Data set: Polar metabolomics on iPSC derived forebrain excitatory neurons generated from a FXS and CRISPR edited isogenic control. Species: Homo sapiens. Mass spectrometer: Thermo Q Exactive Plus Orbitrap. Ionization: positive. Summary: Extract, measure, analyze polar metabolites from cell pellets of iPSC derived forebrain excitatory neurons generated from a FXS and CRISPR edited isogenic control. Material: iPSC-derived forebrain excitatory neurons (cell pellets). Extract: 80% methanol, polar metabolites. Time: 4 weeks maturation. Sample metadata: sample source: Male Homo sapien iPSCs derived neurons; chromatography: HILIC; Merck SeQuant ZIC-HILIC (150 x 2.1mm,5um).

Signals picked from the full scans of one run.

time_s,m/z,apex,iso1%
506,686.098,4.2e5,27
506,79.042,2.1e5,-
506,110.060,1.7e5,-
506,85.042,1.4e5,-
506,88.113,8.9e4,-
506,337.109,8.9e4,-
506,210.134,7.5e4,-
506,95.013,6.7e4,-
506,207.014,6.7e4,-
506,145.097,6.5e4,-
506,234.185,5.6e4,-
506,164.070,5.5e4,-
506,293.145,5.4e4,-
507,185.032,3.3e5,-
507,331.092,2.7e5,-
507,80.050,2.6e5,-
507,85.029,2.1e5,-
507,112.040,1.9e5,-
507,542.068,1.9e5,-
507,358.164,1.2e5,-
507,203.223,1.2e5,-
507,527.142,1.2e5,-
507,73.790,1.1e5,-
507,137.071,6.4e4,-
507,279.093,5.7e4,-
507,166.134,4.2e4,-
509,126.022,4.4e5,-
509,337.097,2.1e5,-
509,169.986,1.9e5,-
509,189.123,1.6e5,-
509,315.127,1.5e5,-
509,210.072,1.4e5,-
509,226.050,1.3e5,-
509,157.989,8.5e4,-
509,96.045,7.4e4,-
509,477.162,7.2e4,-
509,75.064,4.5e4,-
510,272.172,1.1e5,-
510,255.097,6.7e4,-
510,98.097,5.1e4,-
510,275.103,4.9e4,-
512,130.065,2.1e5,-
512,147.095,2.0e5,-
512,130.036,1.9e5,-
512,147.060,1.9e5,-
512,142.134,1.6e5,-
512,216.067,1.2e5,-
512,128.082,8.7e4,-
512,225.087,8.7e4,-
512,167.082,7.5e4,-
512,127.050,7.1e4,-
512,165.139,6.5e4,-
512,139.087,6.1e4,-
512,94.066,5.4e4,-
512,109.102,4.6e4,-
512,154.098,4.6e4,-
513,168.069,4.5e5,-
513,261.144,2.3e5,-
513,381.080,2.1e5,-
513,181.097,1.1e5,-
513,246.181,8.0e4,-
513,85.077,7.2e4,-
513,533.156,7.2e4,-
513,446.168,4.5e4,-
514,178.059,5.2e5,-
514,174.128,1.4e5,-
514,118.091,9.8e4,-
514,118.082,9.6e4,-
514,103.087,9.0e4,-
514,199.108,6.8e4,-
514,156.981,5.8e4,-
514,152.071,5.2e4,-
514,212.128,5.2e4,-
514,344.066,5.1e4,-
514,194.129,4.8e4,-
514,301.099,4.7e4,-
514,150.027,2.9e4,-
516,177.025,2.3e5,-
516,155.043,1.5e5,-
516,209.038,7.1e4,-
516,212.105,6.1e4,-
516,416.373,5.2e4,-
516,138.055,4.2e4,-
516,195.088,4.1e4,-
516,269.211,4.1e4,-
516,235.075,3.4e4,-
516,317.077,3.4e4,-
517,190.071,4.6e5,10
517,473.120,1.7e5,-
517,172.060,1.6e5,-
517,228.232,1.1e5,-
517,212.053,1.1e5,-
517,220.133,8.9e4,-
517,153.066,8.3e4,-
517,234.035,5.7e4,-
517,82.014,5.6e4,-
517,313.176,5.1e4,-
517,208.108,4.3e4,-
519,128.954,1.8e5,-
519,137.065,9.2e4,-
519,360.150,5.0e4,-
519,119.118,4.3e4,-
519,166.123,4.0e4,-
519,149.071,3.8e4,-
519,137.984,3.6e4,-
519,157.028,3.4e4,-
520,124.042,8.3e4,-
520,164.029,5.0e4,-
520,137.059,4.3e4,-
520,200.041,4.0e4,-
522,242.079,1.2e5,-
522,202.071,1.2e5,-
522,118.082,7.9e4,-
522,272.186,3.8e4,-
523,150.014,2.4e5,-
523,352.055,1.7e5,-
523,112.051,1.0e5,-
523,73.085,6.4e4,-
523,374.037,6.1e4,-
523,104.074,6.0e4,-
523,156.138,5.3e4,-
523,167.118,5.2e4,-
523,115.964,3.9e4,-
525,361.183,1.7e5,-
525,226.082,7.8e4,-
525,232.040,6.5e4,-
525,142.948,6.4e4,-
525,209.033,6.1e4,-
525,206.025,5.8e4,-
525,405.199,5.8e4,-
525,114.111,5.3e4,-
525,170.117,4.7e4,-
525,233.124,4.6e4,-
525,284.197,4.4e4,-
525,207.107,4.4e4,-
525,255.044,4.3e4,-
525,166.098,4.1e4,-
526,111.056,4.9e5,-
526,138.066,9.1e4,-
526,89.108,8.9e4,-
526,174.149,8.1e4,-
526,227.034,7.5e4,-
526,179.049,5.7e4,-
526,291.050,5.5e4,-
526,105.068,5.4e4,-
526,100.040,4.8e4,-
526,180.102,4.6e4,-
526,339.065,4.6e4,-
526,127.123,4.3e4,-
526,166.046,4.2e4,-
526,170.092,3.6e4,-
526,140.986,2.9e4,-
527,128.071,3.2e5,-
527,157.074,2.9e5,-
527,192.024,2.8e5,-
527,180.033,1.4e5,-
527,317.083,1.2e5,-
527,315.158,7.7e4,-
527,275.072,7.5e4,-
527,245.074,7.2e4,-
527,126.092,5.8e4,-
527,82.066,5.4e4,-
527,261.121,5.3e4,-
527,253.023,4.1e4,-
529,93.045,2.7e5,-
529,214.083,1.5e5,-
529,212.104,1.0e5,-
529,170.042,1.0e5,-
529,383.037,9.2e4,-
529,216.171,8.9e4,-
529,333.061,8.3e4,-
529,180.062,7.8e4,-
529,212.087,7.4e4,-
529,101.060,4.7e4,-
529,228.123,3.1e4,-
529,461.139,2.7e4,-
530,85.029,1.6e5,-
530,361.055,1.6e5,-
530,345.078,1.5e5,-
530,131.034,1.3e5,-
530,212.085,1.2e5,-
530,411.032,1.1e5,-
530,367.060,8.3e4,-
530,139.988,7.5e4,-
530,203.114,7.0e4,-
530,82.053,5.9e4,-
530,184.181,5.1e4,-
530,140.126,4.0e4,-
530,140.071,3.5e4,-
532,306.129,3.5e5,-
532,329.149,3.3e5,-
532,328.111,1.8e5,-
532,149.058,1.8e5,-
532,222.116,1.6e5,-
532,245.113,1.4e5,-
532,122.081,1.2e5,-
532,417.049,9.1e4,-
533,250.093,3.9e5,-
533,266.123,1.4e5,-
533,111.069,1.1e5,-
